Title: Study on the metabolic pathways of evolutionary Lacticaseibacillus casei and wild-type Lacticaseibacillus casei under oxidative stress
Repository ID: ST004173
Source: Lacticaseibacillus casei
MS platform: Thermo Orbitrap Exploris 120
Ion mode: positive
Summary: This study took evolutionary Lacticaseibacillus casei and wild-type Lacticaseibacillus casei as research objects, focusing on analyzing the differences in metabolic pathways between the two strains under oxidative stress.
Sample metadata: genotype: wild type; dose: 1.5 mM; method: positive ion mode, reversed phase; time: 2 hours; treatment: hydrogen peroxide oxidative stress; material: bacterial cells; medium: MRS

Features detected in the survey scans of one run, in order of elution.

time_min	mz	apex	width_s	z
0.58	439.0192	4.6e6	2	-
0.58	590.9683	4.5e6	2	-
0.58	522.9808	4.4e6	2	-
0.58	124.9227	4.3e6	2	-
0.58	494.8098	3.6e6	2	-
0.58	734.8122	3.4e6	2	-
0.58	454.9931	3.2e6	2	-
0.58	630.7847	2.9e6	1	-
0.58	562.7972	2.8e6	2	-
0.58	319.0184	2.8e6	2	-
0.58	658.9560	2.8e6	2	-
0.58	698.7723	2.7e6	1	-
0.58	276.8713	2.7e6	2	-
0.58	196.0483	2.5e6	3	-
0.58	426.8224	2.3e6	2	-
0.58	480.8339	2.1e6	1	-
0.58	606.9424	2.0e6	2	-
0.59	218.0426	7.9e6	3	-
0.59	251.0308	6.1e6	2	-
0.59	349.2308	5.0e6	2	1
0.59	316.8790	4.3e6	1	-
0.59	400.8405	2.6e6	1	-
0.59	468.8280	2.3e6	1	-
0.59	452.8539	2.1e6	1	-
0.59	538.9550	2.1e6	2	-
0.59	384.8666	2.1e6	1	-
0.59	300.9050	2.0e6	1	-
0.59	265.1119	6.9e6	2	-
0.59	248.8915	4.8e6	1	-
0.59	332.8530	4.3e6	1	-
0.59	271.9521	3.5e6	1	-
0.59	264.8654	3.5e6	1	-
0.59	371.2127	3.4e6	2	-
0.59	301.9627	3.3e6	1	-
0.59	357.2500	2.4e6	2	-
0.59	359.1537	2.4e6	2	-
0.59	232.9175	2.2e6	1	-
0.59	317.9368	2.2e6	1	-
0.59	285.9890	2.0e6	1	-
0.59	348.8269	1.9e6	1	-
0.60	180.9040	1.4e7	1	-
0.60	196.8780	1.1e7	1	-
0.60	192.9987	6.6e6	1	-
0.60	165.9878	3.7e6	1	-
0.60	317.0600	3.4e6	1	-
0.60	150.0139	3.3e6	1	-
0.60	164.9301	3.1e6	1	-
0.60	212.8519	2.9e6	1	-
0.60	333.0340	2.3e6	1	-
0.60	181.9617	2.3e6	1	-
0.60	149.9929	2.0e6	1	-
0.60	135.9773	2.0e6	1	-
0.60	158.9221	7.9e6	1	-
0.60	142.9482	7.8e6	1	-
0.60	432.2219	7.0e6	1	1
0.60	176.1162	6.1e6	4	-
0.60	177.0247	5.3e6	1	-
0.60	246.1813	4.4e6	2	1
0.60	178.0087	3.7e6	1	-
0.60	174.8962	3.3e6	1	-
0.60	295.0780	3.3e6	1	-
0.60	189.1347	2.9e6	1	-
0.60	136.5896	2.5e6	3	-
0.60	207.9984	2.4e6	1	-
0.61	155.0428	1.2e7	1	-
0.61	323.0116	1.0e7	1	-
0.61	219.0266	1.0e7	1	-
0.61	278.8809	8.1e6	1	-
0.61	162.0762	7.2e6	2	-
0.61	180.0867	6.3e6	5	1
0.61	171.0167	5.7e6	1	-
0.61	262.9070	5.6e6	1	-
0.61	361.1834	4.5e6	2	-
0.61	303.1777	4.5e6	1	-
0.61	274.0900	4.1e6	2	-
0.61	192.0243	4.0e6	1	-
0.61	158.0925	4.0e6	5	-
0.61	260.0741	3.9e6	1	-
0.61	246.1562	3.6e6	2	-
0.61	224.1129	3.5e6	1	-
0.61	304.1617	3.5e6	2	-
0.61	126.0662	3.4e6	1	-
0.61	123.5943	3.3e6	2	-
0.61	294.8550	3.2e6	1	-
0.61	319.1614	3.1e6	1	-
0.61	238.0451	2.4e6	1	-
0.61	347.2038	2.4e6	1	-
0.61	290.0848	2.3e6	1	-
0.61	225.0982	7.5e6	1	-
0.61	380.0953	7.1e6	2	1
0.61	329.1933	6.6e6	1	-
0.61	290.1459	5.8e6	1	-
0.61	204.0978	5.3e6	2	-
0.61	188.0352	4.9e6	1	-
0.61	216.1343	4.6e6	2	-
0.61	255.1451	4.2e6	1	-
0.61	383.1161	4.1e6	1	-
0.61	244.1656	3.9e6	3	-
0.61	117.1023	3.9e6	1	-
0.61	261.1557	3.8e6	1	-
0.61	347.1676	3.8e6	2	-
0.61	318.1297	3.3e6	1	-
0.61	191.1139	2.8e6	2	-
0.61	365.6958	2.6e6	2	2
0.61	233.1243	2.5e6	1	-
0.61	243.1449	2.4e6	2	-
0.61	253.1294	2.4e6	3	-
0.61	261.1192	2.3e6	1	-
0.62	268.1027	1.5e7	2	1
0.62	295.1136	1.2e7	2	1
0.62	88.0393	9.2e6	3	-
0.62	184.0727	7.4e6	3	-
0.62	274.1873	7.1e6	2	-
0.62	238.0921	5.7e6	2	-
0.62	165.1002	5.6e6	2	2
0.62	689.2117	4.9e6	2	1
0.62	116.0342	4.9e6	3	-
0.62	216.0631	4.2e6	2	-
0.62	170.0423	3.8e6	1	-
0.62	277.1394	3.5e6	3	-
0.62	244.1328	2.6e6	1	-
0.62	321.1405	2.5e6	2	-
0.62	277.1032	2.3e6	2	-
0.62	132.0656	1.3e7	2	-
0.62	248.1128	1.3e7	3	1
0.62	115.0865	1.2e7	2	1
0.62	186.1237	1.0e7	2	1
0.62	250.0921	7.6e6	2	-
0.62	191.0662	7.6e6	3	-
0.62	203.1503	5.3e6	2	1
0.62	112.0505	4.4e6	2	-
0.62	248.0877	4.3e6	3	-
0.62	137.5973	3.0e6	2	-
0.62	207.0975	3.0e6	3	-
0.62	221.0768	2.5e6	2	-
0.63	490.1769	1.1e7	3	1
0.63	189.0870	1.1e7	2	1
0.63	177.0870	9.3e6	2	-
0.63	159.0764	5.8e6	3	-
0.63	149.0267	3.7e6	2	-
0.63	149.0575	2.4e6	2	-
0.63	75.0263	2.3e6	2	-
0.63	230.1135	8.1e6	2	-
0.63	652.2296	4.8e6	2	1
0.63	74.0237	4.2e6	2	-
0.63	278.0872	3.0e6	3	-
0.63	814.2827	2.8e6	2	-
0.63	216.0867	2.6e6	2	-
0.63	230.1499	2.5e6	2	-
0.63	594.2241	2.4e6	3	-
0.63	401.1239	2.3e6	2	-
0.63	376.1461	2.3e6	3	-
0.63	292.1028	1.0e7	2	1
0.63	264.1077	8.5e6	3	-
0.63	282.0871	3.6e6	3	2
0.63	247.1401	3.2e6	2	-
0.63	253.0930	3.0e6	2	-
0.63	290.0759	2.7e6	3	2
0.63	270.1183	2.2e6	2	-
0.63	338.1560	2.1e6	3	-
0.63	259.1284	2.0e6	2	-
0.63	264.1187	2.0e6	2	-
0.63	427.0953	1.9e6	2	-
0.64	88.0757	1.1e7	1	-
0.64	325.1131	8.5e6	3	1
0.64	244.1404	8.0e6	2	-
0.64	203.1026	8.0e6	2	-
0.64	229.1295	7.8e6	2	1
0.64	85.0285	6.8e6	4	-
0.64	476.1612	3.4e6	3	-
0.64	239.1137	2.6e6	2	-
0.64	423.0900	2.2e6	2	-
0.64	390.1621	7.6e6	3	1
0.64	187.0713	6.0e6	2	-
0.64	603.1536	5.2e6	2	1
0.64	145.0496	5.1e6	4	-
0.64	193.6234	4.8e6	3	2
0.64	372.2243	4.6e6	2	-
0.64	441.1006	4.5e6	3	-
0.64	186.6157	4.5e6	2	-
0.64	527.1584	3.6e6	4	-
0.64	462.1818	3.5e6	3	-
0.64	221.1132	3.2e6	2	-
0.64	271.1513	3.1e6	2	-
0.64	163.0601	2.8e6	4	-
0.65	106.0498	1.1e7	1	-
0.65	235.0925	1.1e7	3	1
0.65	432.1713	7.7e6	3	1
0.65	219.0475	7.2e6	3	-
0.65	367.1351	6.6e6	2	1
0.65	138.0550	6.5e6	2	-
0.65	225.0159	6.1e6	3	-
0.65	231.6228	6.0e6	2	-
0.65	547.1984	4.8e6	2	-
0.65	259.1709	3.9e6	2	2
0.65	353.1670	3.5e6	2	-
0.65	294.6405	3.0e6	2	-
0.65	303.2029	2.5e6	2	-
0.65	527.9130	2.5e6	3	-
0.65	184.0640	2.3e6	2	-
0.65	414.0457	2.3e6	4	-
0.65	462.2381	2.2e6	3	-
0.65	236.1128	2.2e6	3	-
0.65	306.0487	1.0e7	2	1
0.65	489.1928	8.0e6	2	1
0.65	336.1402	5.0e6	3	-
0.65	136.0428	4.1e6	2	-
0.65	127.0390	3.5e6	4	-
0.65	146.1177	2.7e6	2	-
0.65	319.1248	2.4e6	4	-
0.65	193.6110	2.4e6	2	-
0.65	117.0679	2.1e6	2	-
0.65	190.1186	2.1e6	2	-
0.65	312.1290	2.0e6	2	-
0.65	551.2315	2.0e6	2	-
0.66	292.1140	8.6e6	3	1
0.66	208.6162	7.9e6	2	-
0.66	309.1294	7.4e6	5	1
0.66	279.0476	6.2e6	2	-
0.66	416.2254	4.1e6	2	1
0.66	377.1305	3.3e6	3	-
0.66	524.1646	3.1e6	2	-
0.66	458.1869	2.6e6	1	-
0.66	448.1668	2.0e6	6	-
0.66	140.0108	2.0e6	3	-
0.66	249.1082	1.0e7	2	1
0.66	191.1026	4.9e6	3	-
0.66	134.1176	4.4e6	2	-
0.66	218.1234	4.2e6	3	-
0.66	360.1502	3.6e6	3	-
0.66	207.6210	2.6e6	2	-
0.67	344.1010	6.4e6	2	-
0.67	198.0874	2.6e6	2	-
0.67	97.0285	2.3e6	4	-
0.67	329.1569	1.2e7	2	1
0.67	120.0656	1.2e7	3	-
0.67	277.1031	5.2e6	2	-
0.67	251.1138	4.7e6	2	1
0.67	233.0632	4.4e6	2	-
0.67	231.0975	4.2e6	2	-
0.67	145.0608	3.9e6	2	-
0.67	356.0760	3.5e6	4	-
0.67	234.1084	3.4e6	2	-
0.67	332.1564	3.4e6	2	-
0.67	429.9357	2.2e6	4	-
0.67	323.1443	2.0e6	2	-
0.68	255.1451	8.1e6	2	-
0.68	263.0874	4.8e6	3	-
0.68	380.6774	4.3e6	2	2
0.68	285.1670	2.9e6	2	-
0.68	155.5917	2.9e6	1	-
0.68	126.0662	2.2e6	2	-
0.68	206.1518	2.1e6	3	-
0.68	332.9670	2.1e6	3	-
0.68	325.1243	2.1e6	2	-
0.68	185.0977	2.0e6	2	-
0.68	365.6959	1.9e6	1	-
0.68	100.0757	1.2e7	7	1
0.68	263.1061	9.2e6	1	-
0.68	272.1354	9.0e6	1	-
0.68	74.0965	3.9e6	1	-
0.68	131.1179	3.8e6	2	-
0.68	309.1657	3.6e6	8	-
0.68	339.1274	2.8e6	1	-
0.68	298.1013	2.5e6	1	-
0.68	349.1355	2.0e6	4	-
0.68	239.6202	2.0e6	2	-
0.69	130.6021	1.1e7	2	-
0.69	319.1613	1.1e7	2	1
0.69	269.1609	1.0e7	2	1
0.69	260.1969	7.6e6	3	-
0.69	209.0923	5.9e6	1	-
0.69	272.1717	5.7e6	2	-
0.69	156.0768	5.6e6	7	-
0.69	232.1294	5.6e6	2	-
0.69	101.0597	4.5e6	2	-
0.69	278.1346	3.5e6	2	-
0.69	366.6671	3.3e6	1	-
0.69	216.0979	3.2e6	2	-
0.69	146.0812	3.1e6	3	-
0.69	204.0867	2.7e6	5	-
0.69	325.0435	2.6e6	1	-
0.69	320.1090	2.4e6	3	-
0.69	254.0871	2.3e6	1	-
0.69	291.4789	1.4e7	2	3
0.69	112.0506	1.3e7	1	-
0.69	275.1350	1.3e7	2	1
0.69	400.2305	1.2e7	2	1
0.69	100.5915	1.0e7	1	-
0.69	416.1960	9.5e6	2	2
0.69	375.1512	9.2e6	2	-
0.69	135.0841	8.4e6	2	-
0.69	318.1299	7.3e6	2	-
0.69	212.1046	6.9e6	1	-
0.69	408.2343	5.9e6	2	-
0.69	306.1295	5.8e6	2	-
0.69	498.2309	5.1e6	2	-
0.69	329.1933	5.0e6	2	-
0.69	144.1020	4.9e6	2	-
0.69	187.6235	4.5e6	2	-
0.69	305.1456	3.6e6	2	-
0.69	178.1074	2.7e6	2	-
0.69	388.6620	2.5e6	1	-
0.69	339.1398	2.0e6	5	-
0.69	438.1722	2.0e6	3	-
0.70	242.1499	1.4e7	2	-
0.70	436.7148	1.3e7	2	2
0.70	373.1717	1.1e7	2	1
0.70	262.1035	1.1e7	2	-
0.70	129.1023	9.9e6	2	-
0.70	174.1181	9.2e6	2	-
0.70	238.6179	8.8e6	1	2
0.70	248.1242	7.6e6	3	-
0.70	363.1512	7.0e6	2	-
0.70	216.6263	6.8e6	2	-
0.70	128.0707	6.4e6	2	-
0.70	310.1543	5.8e6	1	3
0.70	315.1665	5.5e6	2	-
0.70	86.0965	4.5e6	3	-
0.70	464.7279	4.3e6	2	-
0.70	111.0554	4.3e6	2	-
0.70	331.2089	3.9e6	2	-
0.70	476.2289	3.6e6	2	-
0.70	375.2226	3.2e6	2	-
0.70	373.9249	3.1e6	2	-
0.70	334.1246	3.1e6	2	-
0.70	167.0928	2.9e6	1	-
0.70	166.1081	2.6e6	2	-
0.70	114.5946	2.6e6	1	-
0.70	361.2079	2.5e6	3	-
0.70	159.0765	2.5e6	4	-
0.70	252.1448	2.4e6	2	-
0.70	409.1879	2.4e6	2	-
0.70	364.1353	2.4e6	2	-
0.70	287.1447	2.1e6	2	-
0.70	272.6397	1.5e7	1	2
0.70	217.1293	1.5e7	2	-
0.70	274.1874	1.3e7	2	-
0.70	152.0567	1.3e7	2	-
0.70	243.1579	1.2e7	2	2
0.70	427.7093	9.3e6	2	2
0.70	249.1451	8.8e6	2	-
0.70	195.1234	8.2e6	2	-
0.70	159.1128	7.9e6	2	-
0.70	233.1132	7.8e6	2	-
0.70	288.2031	7.8e6	2	-
0.70	462.1834	7.1e6	2	-
0.70	306.1665	7.0e6	2	-
0.70	144.6052	7.0e6	2	-
0.70	317.2185	6.7e6	2	-
0.70	84.0808	6.6e6	3	-
0.70	167.1103	6.4e6	2	-
0.70	347.2290	6.2e6	2	-
0.70	328.1738	6.1e6	2	-
0.70	260.1240	5.9e6	3	-
0.70	219.1339	5.8e6	2	-
0.70	372.1879	5.8e6	3	-
0.70	303.2027	5.6e6	2	-
0.70	313.1747	5.5e6	2	2
0.70	391.1463	5.5e6	2	-
0.70	188.1156	5.4e6	2	-
0.70	263.6528	5.2e6	2	-
0.70	397.2199	5.2e6	2	-
0.70	333.1405	5.0e6	3	-
0.70	289.1510	4.9e6	2	-
0.70	352.6643	4.7e6	3	-
0.70	404.1775	4.6e6	2	-
0.70	347.1560	4.6e6	2	-
0.70	202.6231	4.5e6	2	-
0.70	343.1728	4.4e6	2	-
0.70	320.1454	4.4e6	2	-
0.70	102.0914	4.3e6	2	-
0.70	166.1206	4.1e6	2	-
0.70	395.1673	4.1e6	1	-
0.70	544.2727	3.9e6	2	-
0.70	374.2399	3.3e6	2	-
0.70	607.7739	3.2e6	1	2
0.70	181.1079	3.1e6	2	-
0.70	342.1759	3.0e6	2	-
0.70	223.6339	2.9e6	2	-
0.70	491.7571	2.9e6	2	-
0.70	194.6313	2.9e6	2	-
0.70	338.1831	2.8e6	2	-
0.70	188.1212	2.6e6	2	-
0.70	403.2302	2.6e6	2	-
0.70	415.1921	2.6e6	2	-
0.70	194.6187	2.6e6	2	-
0.70	521.2205	2.4e6	2	-
0.70	434.1885	2.4e6	3	-
0.70	143.0815	2.3e6	3	-
0.70	202.6289	2.3e6	2	-
0.70	271.6500	2.2e6	2	-
0.70	292.1635	2.2e6	2	-
0.70	400.1950	2.2e6	1	-
0.70	304.1613	2.1e6	2	-
0.70	422.2499	2.1e6	2	-
0.70	516.2420	2.0e6	1	-
0.70	435.1728	2.0e6	1	-
0.70	504.7285	2.0e6	2	-
0.70	367.1701	1.9e6	2	-
